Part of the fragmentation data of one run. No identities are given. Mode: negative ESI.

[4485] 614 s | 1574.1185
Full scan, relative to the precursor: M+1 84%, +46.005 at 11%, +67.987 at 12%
SMALL PEAKS, <8%: 303.2341 / 196.0375 / 452.2771 / 711.6569 / 283.2649 / 478.2942
MID-SIZE PEAKS, 8-33%: 740.5224 / 140.0110
BIG PEAKS, >33%: 305.2485 / 279.2330 / 255.2332 / 281.2485

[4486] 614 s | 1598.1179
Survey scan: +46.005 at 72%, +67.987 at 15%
SMALL PEAKS, <8%: 1245.3257 / 1435.8646 / 1413.9491 / 256.2373 / 122.7520
MID-SIZE PEAKS, 8-33%: 281.2482 / 285.2584 / 140.0108 / 480.3110 / 452.2766 / 196.0373 / 257.2262
BIG PEAKS, >33%: 329.2490 / 255.2327 / 283.2640 / 301.2172 / 764.5233 / 303.2335

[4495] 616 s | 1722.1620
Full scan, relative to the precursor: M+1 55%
SMALL PEAKS, <8%: 297.0380 / 1159.6906 / 1150.8405 / 621.3939 / 855.3104 / 146.9203
MID-SIZE PEAKS, 8-33%: 152.9946 / 284.2675 / 223.0021 / 306.2530 / 419.2545 / 712.7756 / 581.3105
BIG PEAKS, >33%: 283.2644 / 305.2488 / 887.5686 / 241.0112 / 888.5679

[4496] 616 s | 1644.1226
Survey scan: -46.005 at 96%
SMALL PEAKS, <8%: 439.2252 / 305.2477
MID-SIZE PEAKS, 8-33%: 419.2568 / 723.4992 / 303.2330 / 437.2667
BIG PEAKS, >33%: 283.2642 / 152.9951

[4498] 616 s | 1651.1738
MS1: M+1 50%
SMALL PEAKS, <8%: 270.2514 / 224.0689 / 508.3450 / 476.0411 / 1021.7257 / 250.9147
MID-SIZE PEAKS, 8-33%: 280.2380 / 757.5563 / 756.5525 / 328.2359 / 168.0422 / 818.5832 / 819.5706 / 284.2706
BIG PEAKS, >33%: 279.2329 / 283.2677 / 269.2490 / 327.2320

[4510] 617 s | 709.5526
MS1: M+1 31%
SMALL PEAKS, <8%: 61.0070 / 61.0040 / 140.0110 / 381.7740
MID-SIZE PEAKS, 8-33%: 302.2382
BIG PEAKS, >33%: 288.2928 / 241.2176

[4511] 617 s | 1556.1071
SMALL PEAKS, <8%: 418.2737 / 259.2432 / 140.0112 / 196.0377 / 239.2392
MID-SIZE PEAKS, 8-33%: 436.2847 / 722.5145
BIG PEAKS, >33%: 303.2335

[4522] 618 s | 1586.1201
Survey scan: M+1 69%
SMALL PEAKS, <8%: 259.2419 / 140.0107 / 196.0363 / 283.2636 / 712.1992
MID-SIZE PEAKS, 8-33%: 752.5223 / 466.2933
BIG PEAKS, >33%: 303.2330 / 269.2488

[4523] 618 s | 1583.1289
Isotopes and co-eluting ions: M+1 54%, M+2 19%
SMALL PEAKS, <8%: 140.0108 / 196.0368 / 712.1699 / 152.9951 / 285.2587 / 259.2426 / 419.2607 / 834.6525 / 444.2864
MID-SIZE PEAKS, 8-33%: 304.2367 / 330.2523 / 748.5258 / 283.2639 / 462.2981 / 436.2820 / 749.5288
BIG PEAKS, >33%: 303.2327 / 329.2486

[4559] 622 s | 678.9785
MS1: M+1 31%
SMALL PEAKS, <8%: 167.0687 / 96.9624 / 94.9843 / 238.0392 / 554.3740 / 60.9778
MID-SIZE PEAKS, 8-33%: 314.9867 / 678.9770 / 60.9959
BIG PEAKS, >33%: 166.9917

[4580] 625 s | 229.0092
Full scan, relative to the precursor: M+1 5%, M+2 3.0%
BIG PEAKS, >33%: 229.0091

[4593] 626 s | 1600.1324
SMALL PEAKS, <8%: 140.0108 / 196.0377 / 229.1962 / 302.2383 / 283.2352 / 710.9029
MID-SIZE PEAKS, 8-33%: 790.5441 / 480.3081
BIG PEAKS, >33%: 283.2679 / 327.2329

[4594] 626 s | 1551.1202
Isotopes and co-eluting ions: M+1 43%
SMALL PEAKS, <8%: 229.1956 / 481.3143 / 203.9822 / 357.6173 / 211.4914
MID-SIZE PEAKS, 8-33%: 328.2365 / 284.2733 / 790.5370 / 791.5428 / 196.0371 / 140.0108 / 480.3115
BIG PEAKS, >33%: 283.2675 / 327.2330

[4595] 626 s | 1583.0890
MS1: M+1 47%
SMALL PEAKS, <8%: 302.1840 / 791.5438 / 711.4825 / 584.8879 / 262.4714 / 173.4688 / 697.7450 / 257.1390 / 186.1758
MID-SIZE PEAKS, 8-33%: 284.2727 / 328.2362 / 140.0111 / 480.3095 / 790.5474 / 196.0385
BIG PEAKS, >33%: 283.2678 / 327.2334

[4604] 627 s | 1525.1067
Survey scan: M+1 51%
SMALL PEAKS, <8%: 229.1962 / 481.3123
MID-SIZE PEAKS, 8-33%: 328.2367 / 284.2723 / 790.5416 / 791.5439 / 480.3120 / 140.0113 / 196.0386
BIG PEAKS, >33%: 283.2678 / 327.2335

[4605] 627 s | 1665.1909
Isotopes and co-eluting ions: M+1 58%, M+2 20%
SMALL PEAKS, <8%: 259.2442 / 508.3417 / 168.0428 / 224.0688
MID-SIZE PEAKS, 8-33%: 304.2369 / 794.5710 / 795.5710 / 284.2678
BIG PEAKS, >33%: 303.2332 / 283.2648

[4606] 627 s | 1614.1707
SMALL PEAKS, <8%: 302.2378 / 168.0425 / 259.2430 / 711.0303 / 224.0684 / 303.2721
MID-SIZE PEAKS, 8-33%: 794.5727 / 744.5512
BIG PEAKS, >33%: 281.2488 / 303.2331 / 283.2648 / 255.2333

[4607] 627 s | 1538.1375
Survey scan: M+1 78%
SMALL PEAKS, <8%: 269.2492 / 302.2373
MID-SIZE PEAKS, 8-33%: 718.5400 / 279.2336 / 744.5563
BIG PEAKS, >33%: 255.2333 / 281.2492

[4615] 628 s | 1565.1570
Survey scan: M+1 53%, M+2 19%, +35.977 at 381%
SMALL PEAKS, <8%: 168.0421
MID-SIZE PEAKS, 8-33%: 744.5564 / 282.2520 / 745.5587 / 256.2360
BIG PEAKS, >33%: 281.2487 / 255.2330

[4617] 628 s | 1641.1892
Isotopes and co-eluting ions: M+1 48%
SMALL PEAKS, <8%: 794.5733 / 279.2352 / 284.2692 / 771.5756 / 329.2497 / 309.2813 / 795.5731 / 770.5702 / 168.0426 / 224.0690 / 713.0988 / 259.2449
MID-SIZE PEAKS, 8-33%: 282.2525 / 255.2333 / 304.2370
BIG PEAKS, >33%: 281.2487 / 303.2333 / 283.2643

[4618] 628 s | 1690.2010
SMALL PEAKS, <8%: 259.2427 / 302.2339 / 168.0420 / 508.3381 / 224.0687 / 284.2703 / 758.6996 / 360.6057
MID-SIZE PEAKS, 8-33%: 329.2482 / 309.2792 / 794.5709 / 820.5907
BIG PEAKS, >33%: 303.2329 / 283.2648

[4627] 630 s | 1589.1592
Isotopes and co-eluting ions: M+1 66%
SMALL PEAKS, <8%: 794.5679 / 284.2680 / 719.5433 / 795.5702 / 168.0421 / 224.0690
MID-SIZE PEAKS, 8-33%: 283.2643 / 256.2368 / 304.2383 / 718.5374
BIG PEAKS, >33%: 255.2333 / 303.2335

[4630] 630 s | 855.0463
MID-SIZE PEAKS, 8-33%: 61.0070 / 302.1858 / 711.6091 / 304.2366 / 738.1921 / 175.1020
BIG PEAKS, >33%: 303.2332 / 283.2644

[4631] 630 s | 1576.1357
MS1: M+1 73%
SMALL PEAKS, <8%: 400.6174 / 1373.4105 / 184.0616 / 125.8013 / 400.5585
MID-SIZE PEAKS, 8-33%: 302.2363 / 766.5353 / 790.5327 / 281.2478 / 305.2469 / 711.7108 / 140.0110 / 201.3006
BIG PEAKS, >33%: 283.2665 / 331.2653 / 327.2334 / 255.2334 / 303.2338

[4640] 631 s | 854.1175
MID-SIZE PEAKS, 8-33%: 60.9972 / 78.9576 / 684.5405 / 696.3571 / 159.0205
BIG PEAKS, >33%: 303.2329 / 283.2655

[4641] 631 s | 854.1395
MID-SIZE PEAKS, 8-33%: 218.8317 / 218.8107 / 173.8541 / 268.9066 / 75.9046 / 152.1754
BIG PEAKS, >33%: 303.2333 / 283.2635

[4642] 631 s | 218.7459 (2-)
MID-SIZE PEAKS, 8-33%: 190.9922 / 141.6738 / 64.4732 / 69.9898 / 100.7132 / 135.9148 / 90.1972 / 76.1863
BIG PEAKS, >33%: 198.9811 / 198.9987 / 178.9919 / 132.9899 / 154.9908 / 61.0000 / 139.3712 / 147.9787

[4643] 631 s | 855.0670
MID-SIZE PEAKS, 8-33%: 60.9961 / 302.1884 / 722.5787 / 78.9579 / 791.5381 / 368.0900 / 539.5139 / 224.0702
BIG PEAKS, >33%: 303.2333 / 283.2636

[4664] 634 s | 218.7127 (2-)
MID-SIZE PEAKS, 8-33%: 78.3443 / 82.3638 / 87.6437 / 79.8680 / 62.0858
BIG PEAKS, >33%: 198.9820 / 198.9995 / 178.9922 / 170.9869 / 61.0006

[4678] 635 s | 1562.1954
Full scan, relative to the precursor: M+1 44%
SMALL PEAKS, <8%: 281.2483 / 280.2368 / 674.0288 / 760.3028 / 970.1842 / 771.5648 / 503.4915
MID-SIZE PEAKS, 8-33%: 283.2636
BIG PEAKS, >33%: 715.5772 / 168.0424 / 716.5789 / 279.2325

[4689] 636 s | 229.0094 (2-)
SMALL PEAKS, <8%: 230.0128
BIG PEAKS, >33%: 229.0094

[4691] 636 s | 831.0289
SMALL PEAKS, <8%: 168.0427 / 703.7004 / 449.8344 / 417.7061
MID-SIZE PEAKS, 8-33%: 280.2364 / 60.9973
BIG PEAKS, >33%: 279.2333 / 283.2638

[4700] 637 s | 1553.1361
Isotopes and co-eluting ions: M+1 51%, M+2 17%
SMALL PEAKS, <8%: 140.0111 / 196.0375 / 480.3099
MID-SIZE PEAKS, 8-33%: 304.2368 / 284.2679 / 766.5394 / 767.5434 / 259.2439
BIG PEAKS, >33%: 303.2329 / 283.2643

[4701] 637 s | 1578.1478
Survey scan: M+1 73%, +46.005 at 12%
SMALL PEAKS, <8%: 140.0107 / 259.2428 / 196.0369 / 506.3261 / 304.2363 / 480.3088
MID-SIZE PEAKS, 8-33%: 792.5579 / 329.2487 / 284.2697 / 327.2330
BIG PEAKS, >33%: 303.2328 / 309.2798 / 283.2652

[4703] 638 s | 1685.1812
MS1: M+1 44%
MID-SIZE PEAKS, 8-33%: 770.5725 / 280.2353 / 162.3743 / 753.9693 / 659.0747 / 279.6306
BIG PEAKS, >33%: 279.2338 / 302.2374 / 283.2647 / 712.6340

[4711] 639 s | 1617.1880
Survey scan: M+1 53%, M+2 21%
SMALL PEAKS, <8%: 508.3416 / 168.0424 / 224.0686
MID-SIZE PEAKS, 8-33%: 770.5724 / 280.2366 / 771.5739 / 284.2680
BIG PEAKS, >33%: 279.2330 / 283.2642

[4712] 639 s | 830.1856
SMALL PEAKS, <8%: 119.8858
MID-SIZE PEAKS, 8-33%: 61.0066 / 710.9280 / 646.4673 / 468.2774
BIG PEAKS, >33%: 279.2331 / 283.2647

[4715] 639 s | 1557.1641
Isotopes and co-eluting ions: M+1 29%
SMALL PEAKS, <8%: 770.5693 / 285.2713 / 771.5692 / 168.0425 / 140.0113
MID-SIZE PEAKS, 8-33%: 303.2333 / 284.2677 / 280.2365 / 304.2367 / 305.2395
BIG PEAKS, >33%: 279.2329 / 283.2642

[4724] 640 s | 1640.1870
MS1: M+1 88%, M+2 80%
SMALL PEAKS, <8%: 502.8874 / 857.8227 / 1175.7272 / 298.9749 / 547.8464 / 1070.7035 / 735.0965 / 217.7764
MID-SIZE PEAKS, 8-33%: 770.5695 / 302.1922 / 794.5778 / 711.7469 / 259.2423 / 508.3365
BIG PEAKS, >33%: 279.2327 / 283.2647 / 303.2328

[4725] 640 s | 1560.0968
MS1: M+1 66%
SMALL PEAKS, <8%: 259.2438 / 196.0380 / 304.2373 / 480.3102 / 704.9600 / 379.9497
MID-SIZE PEAKS, 8-33%: 329.2485 / 309.2815 / 140.0106 / 792.5527 / 766.5383
BIG PEAKS, >33%: 303.2328 / 283.2644

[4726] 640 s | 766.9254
SMALL PEAKS, <8%: 259.2408 / 372.1240 / 232.9277 / 110.0136 / 400.2590
MID-SIZE PEAKS, 8-33%: 78.9577 / 217.1231 / 140.0106 / 217.1474 / 304.2369 / 59.0125 / 196.0368 / 389.3617 / 512.8171
BIG PEAKS, >33%: 303.2328 / 283.2638

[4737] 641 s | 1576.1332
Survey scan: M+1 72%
SMALL PEAKS, <8%: 259.2435 / 480.3110 / 140.0108 / 196.0372 / 302.1890
MID-SIZE PEAKS, 8-33%: 766.5404
BIG PEAKS, >33%: 303.2329 / 283.2645

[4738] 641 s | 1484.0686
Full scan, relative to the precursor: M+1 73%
SMALL PEAKS, <8%: 196.0377 / 253.2173 / 480.3131 / 259.2438 / 1174.4364 / 184.8857
MID-SIZE PEAKS, 8-33%: 140.0107 / 766.5369 / 716.5194
BIG PEAKS, >33%: 281.2484 / 303.2327 / 283.2640 / 255.2328

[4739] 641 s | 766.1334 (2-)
SMALL PEAKS, <8%: 259.2431 / 140.0108 / 196.0378 / 480.3073
BIG PEAKS, >33%: 303.2329 / 283.2641

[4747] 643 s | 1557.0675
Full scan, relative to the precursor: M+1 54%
SMALL PEAKS, <8%: 767.5454 / 196.0378 / 480.3090 / 305.2383
MID-SIZE PEAKS, 8-33%: 304.2364 / 284.2673 / 140.0110 / 259.2442 / 766.5378 / 215.3883
BIG PEAKS, >33%: 303.2329 / 283.2642

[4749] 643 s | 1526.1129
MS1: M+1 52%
SMALL PEAKS, <8%: 140.0109 / 303.2727 / 480.3070 / 284.2671 / 196.0375 / 281.2471 / 304.2368 / 1518.8210
MID-SIZE PEAKS, 8-33%: 766.5342 / 259.2428
BIG PEAKS, >33%: 303.2331 / 283.2643

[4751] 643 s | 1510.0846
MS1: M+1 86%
SMALL PEAKS, <8%: 307.2655 / 140.0106 / 255.2327 / 259.2429 / 196.0386 / 994.2026 / 241.8952
MID-SIZE PEAKS, 8-33%: 742.5367 / 279.2337 / 766.5380
BIG PEAKS, >33%: 281.2491 / 303.2333 / 283.2645

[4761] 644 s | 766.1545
SMALL PEAKS, <8%: 209.9117
MID-SIZE PEAKS, 8-33%: 214.8974 / 60.9581 / 140.0113 / 196.0376 / 695.2309 / 272.9241 / 78.9583
BIG PEAKS, >33%: 303.2328 / 283.2649 / 214.9228

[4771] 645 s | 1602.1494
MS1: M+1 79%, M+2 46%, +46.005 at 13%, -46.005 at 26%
SMALL PEAKS, <8%: 259.2441 / 196.0382 / 140.0103 / 480.3079
MID-SIZE PEAKS, 8-33%: 766.5410
BIG PEAKS, >33%: 303.2331 / 283.2646

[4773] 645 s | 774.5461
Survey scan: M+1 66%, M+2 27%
MID-SIZE PEAKS, 8-33%: 464.3111 / 140.0112 / 196.0376 / 302.2373 / 61.0017 / 59.0127 / 446.2994 / 267.2696 / 576.3289 / 60.9984 / 161.8588
BIG PEAKS, >33%: 327.2324 / 283.2437 / 78.9577

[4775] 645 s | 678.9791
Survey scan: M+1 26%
SMALL PEAKS, <8%: 678.9766 / 60.9986 / 60.9957 / 584.1279 / 258.3074
MID-SIZE PEAKS, 8-33%: 314.9870
BIG PEAKS, >33%: 166.9918

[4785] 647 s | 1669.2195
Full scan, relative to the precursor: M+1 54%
SMALL PEAKS, <8%: 508.3393 / 224.0690 / 168.0424 / 302.1906
MID-SIZE PEAKS, 8-33%: 306.2518 / 796.5863 / 797.5890 / 284.2683
BIG PEAKS, >33%: 305.2487 / 283.2641

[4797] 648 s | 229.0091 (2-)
SMALL PEAKS, <8%: 230.0123
BIG PEAKS, >33%: 229.0091

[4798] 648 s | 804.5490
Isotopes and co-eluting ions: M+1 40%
MID-SIZE PEAKS, 8-33%: 283.2421 / 140.0107 / 466.8134 / 78.9575 / 434.2875 / 73.9456
BIG PEAKS, >33%: 297.2788 / 281.2485 / 327.2326 / 255.2331 / 61.0026 / 60.9995

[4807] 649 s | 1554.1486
SMALL PEAKS, <8%: 480.3102 / 140.0111
MID-SIZE PEAKS, 8-33%: 742.5383
BIG PEAKS, >33%: 279.2330 / 283.2643

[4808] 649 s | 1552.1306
SMALL PEAKS, <8%: 742.5417 / 259.2430 / 607.3510 / 359.6468 / 856.5735 / 196.0380 / 620.1860 / 254.4939
MID-SIZE PEAKS, 8-33%: 140.0111 / 766.5407 / 480.3073 / 302.2380
BIG PEAKS, >33%: 279.2332 / 283.2643 / 303.2328

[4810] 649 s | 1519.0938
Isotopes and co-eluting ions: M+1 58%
SMALL PEAKS, <8%: 774.5437 / 464.3150 / 196.0371 / 169.4498 / 141.8639 / 489.2555 / 473.6147 / 152.3328 / 238.2118
MID-SIZE PEAKS, 8-33%: 280.2367 / 327.2350 / 331.2658 / 302.1904 / 284.2686 / 303.2340 / 140.0107
BIG PEAKS, >33%: 279.2326 / 283.2676

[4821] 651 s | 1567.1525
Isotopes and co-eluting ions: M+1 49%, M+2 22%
SMALL PEAKS, <8%: 742.5347 / 140.0112 / 743.5402 / 480.3076 / 303.2338 / 302.2383
MID-SIZE PEAKS, 8-33%: 280.2364 / 284.2682
BIG PEAKS, >33%: 279.2330 / 283.2641

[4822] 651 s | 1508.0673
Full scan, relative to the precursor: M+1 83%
SMALL PEAKS, <8%: 480.3108 / 140.0112
MID-SIZE PEAKS, 8-33%: 742.5429
BIG PEAKS, >33%: 279.2329 / 283.2643

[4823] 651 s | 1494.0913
SMALL PEAKS, <8%: 710.8928 / 140.0107 / 196.0367 / 674.5671 / 787.6254 / 458.2589 / 498.4691 / 288.2647 / 235.2172
MID-SIZE PEAKS, 8-33%: 750.5398 / 742.5349 / 302.2386 / 436.2833
BIG PEAKS, >33%: 279.2330 / 331.2644 / 283.2645

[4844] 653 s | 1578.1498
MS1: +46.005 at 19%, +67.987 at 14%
SMALL PEAKS, <8%: 196.0372 / 1548.4064 / 480.3078 / 259.2448 / 703.1873 / 325.3050 / 714.9741 / 280.2364 / 255.2321 / 126.9944 / 512.5373 / 144.3309
MID-SIZE PEAKS, 8-33%: 279.2335 / 766.5310 / 302.2349 / 140.0111
BIG PEAKS, >33%: 303.2326 / 283.2643

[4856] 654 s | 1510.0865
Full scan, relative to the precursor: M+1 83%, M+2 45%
SMALL PEAKS, <8%: 709.9257 / 1478.2964 / 1259.8386 / 609.0333 / 501.0480 / 1039.3521 / 823.6353 / 173.8505 / 439.5762 / 180.1793 / 123.5346 / 262.4489 / 284.2666 / 150.3800
MID-SIZE PEAKS, 8-33%: 280.2365
BIG PEAKS, >33%: 279.2332 / 283.2642 / 303.2327

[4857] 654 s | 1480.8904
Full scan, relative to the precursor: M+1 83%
SMALL PEAKS, <8%: 390.3720 / 142.0505 / 202.0726 / 110.0236 / 944.1420 / 848.3901 / 106.8788 / 653.5505
MID-SIZE PEAKS, 8-33%: 1480.8907 / 158.0450 / 116.0345 / 262.0939 / 154.0505 / 113.0236 / 186.0412 / 218.0653 / 1173.8047
BIG PEAKS, >33%: 306.0833

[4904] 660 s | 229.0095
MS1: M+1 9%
BIG PEAKS, >33%: 229.0094

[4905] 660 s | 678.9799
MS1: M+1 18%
SMALL PEAKS, <8%: 221.1201
MID-SIZE PEAKS, 8-33%: 314.9846 / 678.9781 / 61.0024
BIG PEAKS, >33%: 166.9917

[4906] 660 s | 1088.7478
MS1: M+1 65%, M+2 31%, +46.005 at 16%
MID-SIZE PEAKS, 8-33%: 79.9951 / 101.0712
BIG PEAKS, >33%: 197.1290 / 155.0819 / 186.1238 / 256.2037 / 157.1338 / 1088.7529 / 893.6284

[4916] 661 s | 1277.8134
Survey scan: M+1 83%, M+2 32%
MID-SIZE PEAKS, 8-33%: 116.0347 / 448.0469 / 244.7608 / 703.5574 / 127.1062 / 705.8544 / 333.0036 / 477.5138 / 672.5411 / 805.6558 / 94.1118 / 92.8691
BIG PEAKS, >33%: 306.0831 / 302.2328

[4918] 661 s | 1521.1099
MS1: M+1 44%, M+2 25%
SMALL PEAKS, <8%: 340.0580 / 196.3122 / 117.9054
MID-SIZE PEAKS, 8-33%: 304.2367 / 306.2520 / 302.1913 / 284.2673 / 259.2438 / 1025.6042 / 707.5493 / 957.0743 / 196.0372 / 1451.7538 / 140.0110 / 261.9149
BIG PEAKS, >33%: 305.2490 / 303.2321 / 283.2635

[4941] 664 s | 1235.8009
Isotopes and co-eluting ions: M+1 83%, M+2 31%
SMALL PEAKS, <8%: 95.9446 / 155.8993 / 142.0498 / 162.8813
MID-SIZE PEAKS, 8-33%: 113.0234 / 428.2043
BIG PEAKS, >33%: 290.0880 / 87.0075

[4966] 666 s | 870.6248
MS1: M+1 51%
SMALL PEAKS, <8%: 279.2318 / 100.0109 / 244.0711 / 118.0832 / 120.9059 / 135.0071 / 108.9199
MID-SIZE PEAKS, 8-33%: 61.0031 / 78.9579
BIG PEAKS, >33%: 305.2482 / 297.2794

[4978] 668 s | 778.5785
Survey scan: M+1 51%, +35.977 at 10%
MID-SIZE PEAKS, 8-33%: 255.2318 / 466.3299 / 61.0016 / 78.9579 / 285.2567 / 213.1307 / 303.0694 / 270.9111
BIG PEAKS, >33%: 329.2495

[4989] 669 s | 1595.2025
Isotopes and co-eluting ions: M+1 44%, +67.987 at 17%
SMALL PEAKS, <8%: 309.2812 / 302.2403 / 168.0429 / 224.0694 / 178.5623 / 280.2376
MID-SIZE PEAKS, 8-33%: 282.2515 / 256.2365 / 284.2677 / 279.2318 / 746.5669 / 773.5870 / 747.5668 / 772.5833 / 297.2797
BIG PEAKS, >33%: 255.2331 / 281.2486 / 283.2647

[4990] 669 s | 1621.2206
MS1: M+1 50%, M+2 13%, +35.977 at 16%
SMALL PEAKS, <8%: 284.2681 / 255.2332 / 168.0417
MID-SIZE PEAKS, 8-33%: 282.2514 / 772.5908 / 773.5897 / 309.2804
BIG PEAKS, >33%: 281.2488 / 283.2644

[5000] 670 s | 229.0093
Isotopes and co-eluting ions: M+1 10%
BIG PEAKS, >33%: 229.0091

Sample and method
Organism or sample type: Mus musculus
Mass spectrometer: Thermo Q Exactive HF-X Orbitrap
Run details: strain: C57BL/6J; material: liver; extract: water/methanol/MTBE liquid-liquid partition; method: reversed phase C18 lipidomics, positive/negative switching; genotype: wild type; experimental factor(s): p53 +/+
Data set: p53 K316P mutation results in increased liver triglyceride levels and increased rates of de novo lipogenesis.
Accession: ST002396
